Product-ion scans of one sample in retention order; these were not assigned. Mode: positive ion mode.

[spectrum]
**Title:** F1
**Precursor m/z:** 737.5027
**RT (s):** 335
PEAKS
737.5051 999
733.5416 16
697.0027 16
693.0440 15
690.0626 18
677.0359 21
668.9077 15
652.0159 21
578.3512 16
100.9484 14

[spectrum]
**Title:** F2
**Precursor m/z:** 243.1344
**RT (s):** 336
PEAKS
200.9943 657
149.1284 999
85.0999 771

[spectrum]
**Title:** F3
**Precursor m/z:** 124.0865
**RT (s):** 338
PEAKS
124.0886 999
101.0004 41

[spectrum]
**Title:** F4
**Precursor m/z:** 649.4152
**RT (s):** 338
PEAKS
649.4133 999
646.4990 109
614.8364 118
614.3115 122
603.3976 138
601.4427 93
425.9136 90
408.3164 90
400.9517 109
337.2078 93

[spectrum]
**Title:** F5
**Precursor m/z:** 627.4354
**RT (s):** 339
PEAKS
625.0430 166
624.0328 999
479.9847 65
327.2034 71
227.9366 77
204.9719 79
186.9730 63
145.0860 71
131.0302 89
117.0892 131

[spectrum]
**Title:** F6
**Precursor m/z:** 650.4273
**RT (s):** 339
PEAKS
647.4411 615
603.4138 999
560.7150 640
509.0933 640
495.2991 871
455.1765 948
234.1764 666
218.9167 640
207.0000 615
175.0780 922

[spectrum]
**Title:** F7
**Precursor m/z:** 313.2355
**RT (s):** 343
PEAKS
313.2330 999
311.2148 75
289.1390 84
278.2326 75
269.3325 93
269.1464 72
229.0461 128
212.1671 68
139.1051 168
99.9874 84

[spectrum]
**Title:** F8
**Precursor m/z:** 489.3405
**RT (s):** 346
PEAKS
489.3351 999
443.1926 67
431.8751 61
341.1891 82
261.1466 64
244.0488 76
212.9345 76
191.0437 67
164.9308 64
164.1167 70

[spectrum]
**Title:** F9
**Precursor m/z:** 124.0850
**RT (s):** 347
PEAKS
124.0865 999
107.0597 53
84.9614 57

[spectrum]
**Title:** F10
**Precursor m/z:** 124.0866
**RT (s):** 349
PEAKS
124.0869 999
84.0448 50

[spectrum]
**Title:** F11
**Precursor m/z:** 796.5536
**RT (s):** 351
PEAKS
796.5449 999
793.5298 45
777.3979 47
749.0047 44
505.3406 38
387.2399 38
369.1407 47
351.2612 40
339.3111 45
158.0018 45

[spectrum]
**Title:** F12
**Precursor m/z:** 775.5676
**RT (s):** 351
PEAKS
399.2435 131
365.2589 115
349.2646 125
291.2074 157
234.1830 176
233.1732 429
176.1340 96
175.1330 525
118.0959 186
117.0895 999

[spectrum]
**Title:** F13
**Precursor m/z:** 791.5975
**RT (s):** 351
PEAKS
791.5948 393
789.1226 337
773.5488 292
602.0061 314
598.4203 382
595.0313 303
553.2498 314
369.0641 292
323.1080 382
175.1349 999

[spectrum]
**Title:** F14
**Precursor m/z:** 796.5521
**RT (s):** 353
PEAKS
796.5527 999
793.5250 65
720.0583 37
603.4240 34
553.0989 33
551.4248 40
423.7980 43
319.2286 38
201.1154 43
173.0985 34

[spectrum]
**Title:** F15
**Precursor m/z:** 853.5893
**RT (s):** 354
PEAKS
853.5845 999
849.6330 87
613.3469 35
610.0868 41
464.9508 53
437.2723 39
387.9137 46
371.1868 35
121.0679 49
118.0945 64

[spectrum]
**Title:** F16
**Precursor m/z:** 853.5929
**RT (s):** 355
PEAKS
853.5810 999
849.5693 51
812.9043 47
536.8630 45
524.3887 49
472.9899 45
392.0315 45
363.3059 51
174.9773 62
161.0017 51

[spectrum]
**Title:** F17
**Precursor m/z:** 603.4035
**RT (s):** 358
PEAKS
603.4081 999
600.0585 56
582.4182 62
562.3553 50
562.1458 56
561.3500 66
347.8824 97
236.9844 100
223.8857 53
214.1320 91

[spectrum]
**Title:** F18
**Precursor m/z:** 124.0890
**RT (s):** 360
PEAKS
124.0864 999
123.0781 81

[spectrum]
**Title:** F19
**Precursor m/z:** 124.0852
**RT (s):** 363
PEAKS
124.0860 999
124.0402 159
123.0902 145

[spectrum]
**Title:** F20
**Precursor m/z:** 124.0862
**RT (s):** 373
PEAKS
124.0868 999
83.0599 39

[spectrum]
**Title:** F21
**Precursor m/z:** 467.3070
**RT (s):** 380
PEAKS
467.3106 999
464.2996 79
454.9549 56
405.2286 76
381.0559 66
227.1966 179
175.1297 93
117.0879 169
81.0711 106

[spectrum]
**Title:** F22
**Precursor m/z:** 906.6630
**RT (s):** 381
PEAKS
904.5682 652
340.2936 500
298.9045 869
148.1605 608
144.0591 630
136.0728 565
131.0784 521
118.0949 999
93.0142 500
87.0490 869

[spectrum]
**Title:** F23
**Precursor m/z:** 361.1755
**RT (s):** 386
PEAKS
361.1787 999
341.2458 78
327.2713 72
319.1956 101
277.8407 108
265.2599 82
164.9253 75
142.9469 72
133.9784 127
83.0826 88

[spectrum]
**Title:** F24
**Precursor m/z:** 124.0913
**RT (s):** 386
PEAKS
107.0582 999
90.9460 943

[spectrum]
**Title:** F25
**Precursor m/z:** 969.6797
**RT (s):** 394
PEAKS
969.6715 999
965.7244 90
621.9778 39
519.2762 38
497.8047 38
430.2288 43
425.9157 41
298.2389 57
129.0635 41
117.0910 39

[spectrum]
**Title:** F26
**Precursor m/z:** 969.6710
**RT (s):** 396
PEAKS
969.6771 999
966.7001 103
965.7043 112
959.0021 115
792.4747 97
758.4100 112
749.5295 156
591.5988 125
276.1743 106
163.0020 94

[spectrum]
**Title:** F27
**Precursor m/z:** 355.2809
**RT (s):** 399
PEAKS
355.2819 999
349.2934 68
332.2921 68
331.3095 202
286.3095 121
124.0870 56
117.0710 146
107.0491 106
95.0170 81
79.0186 103

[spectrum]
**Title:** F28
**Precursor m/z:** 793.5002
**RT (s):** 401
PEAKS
793.4955 999
791.1060 83
790.5978 79
789.5300 281
778.8175 76
748.4958 109
748.0325 76
747.4831 96
313.1996 76
184.0694 116

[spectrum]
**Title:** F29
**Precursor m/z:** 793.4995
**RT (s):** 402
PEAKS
793.4962 999
791.5548 118
790.5829 115
754.0044 115
750.5103 130
747.4583 92
689.4476 108
667.8932 95
168.0320 99
135.1026 105

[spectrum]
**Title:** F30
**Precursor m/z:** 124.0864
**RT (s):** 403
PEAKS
124.1820 43
124.0872 999
124.0366 59
123.8225 55
123.0907 207

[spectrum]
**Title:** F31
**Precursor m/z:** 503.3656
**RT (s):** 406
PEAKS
501.3356 222
292.2106 98
234.0606 103
233.1779 121
175.1377 272
137.1032 157
118.0956 213
117.0888 999
115.0757 106
108.0857 127

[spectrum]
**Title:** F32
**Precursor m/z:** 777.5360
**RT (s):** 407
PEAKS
777.5308 999
775.5717 79
773.5620 142
732.9592 79
721.0076 79
695.3570 91
367.2268 98
316.8493 95
232.9041 88
99.0811 104

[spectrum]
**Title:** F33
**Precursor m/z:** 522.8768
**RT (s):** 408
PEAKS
521.3700 441
520.2761 558
505.3302 426
488.0764 500
349.2572 426
233.1828 514
194.0281 441
186.1250 999
117.0886 793
115.0729 411

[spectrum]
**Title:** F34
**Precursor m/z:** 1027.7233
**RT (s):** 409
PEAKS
1027.7155 999
1025.4939 68
1024.7529 68
1023.7607 188
983.4394 75
683.4563 82
666.4458 89
554.2170 78
300.2002 68
117.0947 92

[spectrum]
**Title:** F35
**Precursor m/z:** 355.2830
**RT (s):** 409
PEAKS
355.2797 999
353.2590 25
333.3087 27
331.2973 173
314.2962 42
147.0814 24
131.0894 49
117.0738 68
95.0156 52
77.0074 39

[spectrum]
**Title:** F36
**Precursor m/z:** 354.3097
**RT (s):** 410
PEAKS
334.1503 205
332.3056 401
331.3100 999
227.1379 307
131.0888 260
114.0758 252
113.0242 228
99.0630 228
79.0207 212
77.0044 205

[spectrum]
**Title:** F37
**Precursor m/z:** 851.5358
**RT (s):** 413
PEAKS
851.5406 999
848.6024 76
808.9583 60
806.7788 62
747.4901 70
703.0035 84
349.1233 76
305.7035 111
183.0614 68
117.0866 62

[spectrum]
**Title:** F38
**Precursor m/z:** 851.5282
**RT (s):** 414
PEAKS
851.5349 999
847.5610 76
805.7025 61
747.4830 82
632.4019 52
589.3529 50
566.8301 59
142.9480 48
137.1321 54
121.0977 48

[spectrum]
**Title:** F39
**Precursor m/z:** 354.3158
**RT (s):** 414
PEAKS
354.3138 539
349.3042 230
332.3069 318
331.3047 999
243.1856 221
184.0639 221
167.1143 442
142.9389 230
135.0871 292
95.0158 451

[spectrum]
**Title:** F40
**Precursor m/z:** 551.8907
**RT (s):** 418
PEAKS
543.3664 767
535.3105 488
508.9664 465
487.3201 674
376.1417 558
372.8075 581
274.1873 929
244.1653 581
186.1250 999
99.0754 813

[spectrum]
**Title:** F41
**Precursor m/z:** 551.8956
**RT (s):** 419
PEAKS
371.0921 804
283.0215 609
273.1915 975
252.1917 585
215.1311 707
186.1053 877
175.0281 658
117.0878 536
99.0771 828
81.0365 999

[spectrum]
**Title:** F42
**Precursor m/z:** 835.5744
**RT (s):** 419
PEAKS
835.5734 999
819.0909 87
793.1527 155
681.4136 97
637.3593 90
634.0620 93
619.8930 87
549.2891 93
397.3813 77
307.0584 74

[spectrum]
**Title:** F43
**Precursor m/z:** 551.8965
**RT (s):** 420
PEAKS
532.3033 471
389.7762 509
377.1815 509
242.2776 471
215.1449 490
204.0860 471
186.1178 622
175.1342 471
133.0884 584
117.0928 999

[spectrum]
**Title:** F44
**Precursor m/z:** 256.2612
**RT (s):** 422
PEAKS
256.2618 999
239.1504 55
227.1446 42
213.8902 33
213.1679 33
198.0691 42
181.1522 49
142.1235 51
97.1017 40
88.0773 49

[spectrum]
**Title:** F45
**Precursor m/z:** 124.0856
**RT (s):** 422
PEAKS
124.0861 999
83.0598 39

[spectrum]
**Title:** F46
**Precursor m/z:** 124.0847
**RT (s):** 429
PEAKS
124.0864 999
108.0664 27
107.0580 36

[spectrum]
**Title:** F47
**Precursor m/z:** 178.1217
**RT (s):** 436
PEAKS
178.1208 999
119.0498 323
107.0618 93

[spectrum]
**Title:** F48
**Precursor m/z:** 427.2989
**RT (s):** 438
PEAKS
427.3036 999
385.2466 46
323.8297 68
319.2926 41
219.1105 70
175.1079 36
168.0703 30
168.0340 46
138.9073 41

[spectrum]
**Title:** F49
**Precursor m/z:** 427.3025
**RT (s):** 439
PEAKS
427.3016 999
424.1294 41
382.9602 34
348.3326 37
301.1368 46
280.9730 38
277.2133 40
196.8648 50
189.0118 35
171.1372 37

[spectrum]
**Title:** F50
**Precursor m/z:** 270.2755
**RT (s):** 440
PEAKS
270.2789 999
231.1270 88
228.1246 75
188.1123 82
168.0435 151
160.0979 69
152.0673 59
149.1018 134
116.1090 118
81.0703 59

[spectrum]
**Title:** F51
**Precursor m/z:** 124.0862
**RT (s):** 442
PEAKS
124.0863 999
124.0419 68
123.0908 139
123.0551 21

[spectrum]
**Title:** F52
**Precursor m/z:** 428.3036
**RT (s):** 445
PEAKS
428.3033 999
426.2016 247
382.3318 202
337.1086 258
147.0147 258
80.9484 180

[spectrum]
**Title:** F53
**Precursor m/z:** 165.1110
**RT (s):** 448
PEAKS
165.1126 680
149.0703 181
142.9683 156
125.0879 187
124.8913 119
124.0854 999
84.0443 156
83.0484 106

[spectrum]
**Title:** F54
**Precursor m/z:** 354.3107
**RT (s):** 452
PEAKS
333.3106 187
332.3017 139
331.3019 999
313.2921 216
167.1227 93
149.0987 96
147.0850 158
117.0725 93
97.1025 104
77.0040 142

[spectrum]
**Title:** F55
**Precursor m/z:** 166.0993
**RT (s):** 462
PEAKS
125.0738 117
124.0848 999
122.0668 78

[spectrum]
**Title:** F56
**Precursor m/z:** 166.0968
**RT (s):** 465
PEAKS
166.0991 574
125.0822 97
125.0700 78
124.0869 999
95.0355 70

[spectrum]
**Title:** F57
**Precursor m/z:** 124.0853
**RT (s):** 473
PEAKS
124.0864 999
97.8329 21

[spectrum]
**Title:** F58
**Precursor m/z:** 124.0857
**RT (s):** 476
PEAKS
124.0858 999
83.0636 15

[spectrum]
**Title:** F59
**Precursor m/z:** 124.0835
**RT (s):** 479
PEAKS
124.0869 999
95.0506 18
84.0562 23
83.0621 10

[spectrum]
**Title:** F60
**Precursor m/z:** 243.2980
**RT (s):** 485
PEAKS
232.8750 194
208.1358 241
199.8920 176
194.0802 379
184.8804 314
114.0350 213
85.0994 999

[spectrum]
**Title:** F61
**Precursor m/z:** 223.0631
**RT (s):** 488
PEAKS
223.0608 999
209.0089 447
207.0320 194
201.9628 73
200.9690 300
190.9971 253
182.9625 144
156.9800 73
149.1257 100
141.9340 100

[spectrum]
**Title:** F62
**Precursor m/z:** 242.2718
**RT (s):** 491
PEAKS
226.1188 336
181.9292 347
85.1012 999

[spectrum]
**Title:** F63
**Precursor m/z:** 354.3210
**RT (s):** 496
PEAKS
354.3185 420
332.3009 76
331.3005 999
331.2592 108
313.2933 501
135.0825 92
117.0698 156
95.0174 114
93.0356 103
77.0077 76

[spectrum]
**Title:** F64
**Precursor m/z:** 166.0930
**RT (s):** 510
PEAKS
166.0964 999
148.0875 59
143.9707 69
137.0610 59
125.0777 86
124.0858 519
123.0875 50
85.0496 67

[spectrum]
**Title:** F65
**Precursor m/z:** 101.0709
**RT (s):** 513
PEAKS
101.1065 47
101.0718 999
100.0734 53

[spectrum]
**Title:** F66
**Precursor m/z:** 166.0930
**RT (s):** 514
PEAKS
166.0964 999
149.0656 41
148.0853 101
142.9663 59
125.0822 41
124.0863 665
84.0471 142
83.0642 47

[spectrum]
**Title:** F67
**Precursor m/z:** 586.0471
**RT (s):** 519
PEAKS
586.0478 999
584.4009 96
582.3814 135
559.0078 156
558.0541 189
558.0092 330
476.0062 105
248.9020 99
195.8126 117
157.0836 99

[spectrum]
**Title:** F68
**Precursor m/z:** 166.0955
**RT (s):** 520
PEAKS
166.0978 999
149.0975 66
148.0852 101
142.1517 39
125.0761 52
124.0881 325
85.0443 137
84.0457 44

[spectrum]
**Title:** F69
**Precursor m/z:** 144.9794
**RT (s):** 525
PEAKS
144.9810 568
131.9589 82
129.0249 44
121.9658 999
104.0458 513
101.0651 55
85.0437 99

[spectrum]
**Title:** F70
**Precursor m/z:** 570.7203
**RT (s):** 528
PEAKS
570.7183 999
568.5574 455
490.0109 317
386.2208 217
300.3049 254
282.2719 174
281.8891 164
207.1367 153
177.1619 159
81.0285 322

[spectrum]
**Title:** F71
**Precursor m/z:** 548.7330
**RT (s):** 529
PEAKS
494.0086 160
296.2591 275
291.1831 118
280.2671 131
233.1723 487
204.1475 112
175.1314 781
137.1057 237
117.0903 999
108.0818 279

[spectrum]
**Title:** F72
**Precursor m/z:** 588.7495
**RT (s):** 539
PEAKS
586.0422 898
567.5200 145
558.0139 999
455.9936 184
400.7535 149
287.9479 149
246.9208 307
185.9499 184
117.0803 276
89.0519 140

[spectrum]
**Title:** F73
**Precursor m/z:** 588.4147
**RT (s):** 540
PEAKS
586.0455 999
558.0175 422
531.2429 161
476.0005 155
267.1731 182
255.1584 151
244.1661 148
118.0927 285
117.0890 350
81.0330 395

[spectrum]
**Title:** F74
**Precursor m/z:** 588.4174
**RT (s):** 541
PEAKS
586.0497 999
558.0194 831
306.2021 229
245.9340 445
228.8141 247
137.1045 223
117.0873 235
109.0429 265
103.9924 217
99.0805 355

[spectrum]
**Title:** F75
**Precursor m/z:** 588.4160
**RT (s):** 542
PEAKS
586.0463 999
565.0237 125
558.0091 371
287.9573 113
244.1705 182
215.1596 130
186.1179 133
175.1365 272
117.0914 237
81.0311 136

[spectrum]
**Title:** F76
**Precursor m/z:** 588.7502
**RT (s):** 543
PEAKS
586.0501 999
585.4623 146
558.0141 306
540.5012 135
310.3049 188
267.1710 132
227.8091 149
175.1322 210
117.0876 149
81.0348 124

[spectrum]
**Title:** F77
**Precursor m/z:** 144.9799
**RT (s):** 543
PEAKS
144.9788 201
131.9588 104
129.0571 23
129.0267 36
122.9609 38
121.9652 999
104.0441 88
84.0822 30

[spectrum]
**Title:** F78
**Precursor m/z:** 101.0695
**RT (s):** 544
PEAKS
101.0715 999
100.0739 151

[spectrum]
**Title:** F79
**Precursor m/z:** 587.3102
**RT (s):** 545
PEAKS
587.3081 910
558.0176 943
532.2543 777
455.9679 611
419.1198 566
375.1809 511
364.0656 611
282.2796 633
186.1215 633
175.1318 999

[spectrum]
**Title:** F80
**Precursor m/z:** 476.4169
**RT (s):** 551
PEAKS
474.2705 138
473.2726 132
432.3593 475
431.3515 999
365.1692 178
193.0836 147
167.0676 334
165.0544 117
137.0567 138
123.0816 178

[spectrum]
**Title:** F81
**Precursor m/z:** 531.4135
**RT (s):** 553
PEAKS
461.2645 76
388.1333 73
360.3622 97
251.1205 85
161.0932 88
159.0642 76
105.0016 91
102.1257 118
102.0724 152
101.0707 999

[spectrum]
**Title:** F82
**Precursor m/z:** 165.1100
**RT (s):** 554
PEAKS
165.1125 422
148.0871 166
147.0931 95
125.0752 98
124.0853 999
124.0498 49
122.0710 54
96.0696 49
83.0607 109

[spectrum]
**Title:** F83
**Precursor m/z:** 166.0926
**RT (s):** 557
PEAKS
150.0484 37
148.0866 148
125.0946 56
125.0704 81
124.0868 999
124.0649 46
123.0753 52
84.0630 47
84.0468 76
83.0624 43

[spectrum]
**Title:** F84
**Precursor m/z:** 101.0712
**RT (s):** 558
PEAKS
101.5606 25
101.0705 999
100.0760 242

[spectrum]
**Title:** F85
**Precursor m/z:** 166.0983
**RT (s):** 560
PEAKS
166.0956 999
148.0836 59
130.0334 38
125.0774 118
124.1609 18
124.0861 624
112.0518 22
107.0543 34
84.0423 45
83.0555 33

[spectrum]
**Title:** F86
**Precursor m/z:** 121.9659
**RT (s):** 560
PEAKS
121.9653 999
95.0842 76
83.0608 131

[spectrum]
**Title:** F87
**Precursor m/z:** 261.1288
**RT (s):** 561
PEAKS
261.1296 999
218.1362 58
134.0553 96
126.0666 61

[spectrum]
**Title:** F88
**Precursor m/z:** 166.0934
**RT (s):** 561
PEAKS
166.0968 999
150.0668 11
148.0852 20
125.0700 65
124.1374 14
124.0857 490
124.0453 13
123.0899 11
122.0653 24
84.0428 10

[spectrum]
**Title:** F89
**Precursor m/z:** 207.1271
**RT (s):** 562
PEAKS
192.0712 163
168.0768 196
166.0975 460
165.1146 999
164.1039 185
164.0821 146
152.0518 168
150.0658 219
148.0859 556
127.0728 129

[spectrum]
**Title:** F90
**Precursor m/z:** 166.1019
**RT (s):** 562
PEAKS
148.0908 36
125.0877 58
125.0709 76
124.0855 999
108.0063 30
89.0720 44
84.0455 36

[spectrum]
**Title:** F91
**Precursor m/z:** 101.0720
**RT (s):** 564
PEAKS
101.1080 62
101.0704 999
100.1126 43
100.0771 162

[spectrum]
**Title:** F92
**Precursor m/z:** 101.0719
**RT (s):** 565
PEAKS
101.0710 999
100.0751 231

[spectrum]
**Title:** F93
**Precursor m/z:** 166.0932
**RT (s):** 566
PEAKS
148.0854 54
125.0830 97
124.0864 999
84.0458 119

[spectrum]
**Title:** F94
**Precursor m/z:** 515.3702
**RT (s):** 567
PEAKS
513.3645 731
512.3782 658
472.0118 682
469.3605 682
419.2376 658
233.1747 877
190.9045 999
186.9269 682
119.0857 634
80.9499 829

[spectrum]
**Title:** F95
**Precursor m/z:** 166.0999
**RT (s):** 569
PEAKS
166.0971 999
149.0692 45
148.0842 61
138.0953 20
126.0647 29
125.0801 112
124.0868 991
85.0389 23
84.0457 48
83.0625 52

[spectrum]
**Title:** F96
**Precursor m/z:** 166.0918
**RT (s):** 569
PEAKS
149.9241 30
149.0736 26
126.0664 46
125.0729 69
124.0859 999
107.0595 22
97.0764 25
84.0471 22
83.0590 27
80.0512 22

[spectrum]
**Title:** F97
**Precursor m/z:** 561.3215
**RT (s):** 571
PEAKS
561.3202 999
559.5122 535
559.3840 721
558.5806 92
515.3030 163
457.2802 168
435.7838 95
369.1699 100
282.2783 201
201.0444 98

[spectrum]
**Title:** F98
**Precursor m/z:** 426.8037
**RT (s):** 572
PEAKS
425.2922 352
425.2031 218
424.4557 277
371.1448 285
258.1099 352
171.1392 235
132.9897 252
110.0435 243
90.9771 999
81.0303 227

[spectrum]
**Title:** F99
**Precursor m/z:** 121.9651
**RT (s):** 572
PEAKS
122.0943 342
122.0705 54
121.9652 999
121.0707 77

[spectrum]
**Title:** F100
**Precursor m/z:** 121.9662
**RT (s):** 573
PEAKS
121.9665 999
95.0608 43

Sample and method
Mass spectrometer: maXis
Study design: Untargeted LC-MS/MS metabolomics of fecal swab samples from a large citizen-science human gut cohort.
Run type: blank
Dataset: AmericanGut3K dataset
MassIVE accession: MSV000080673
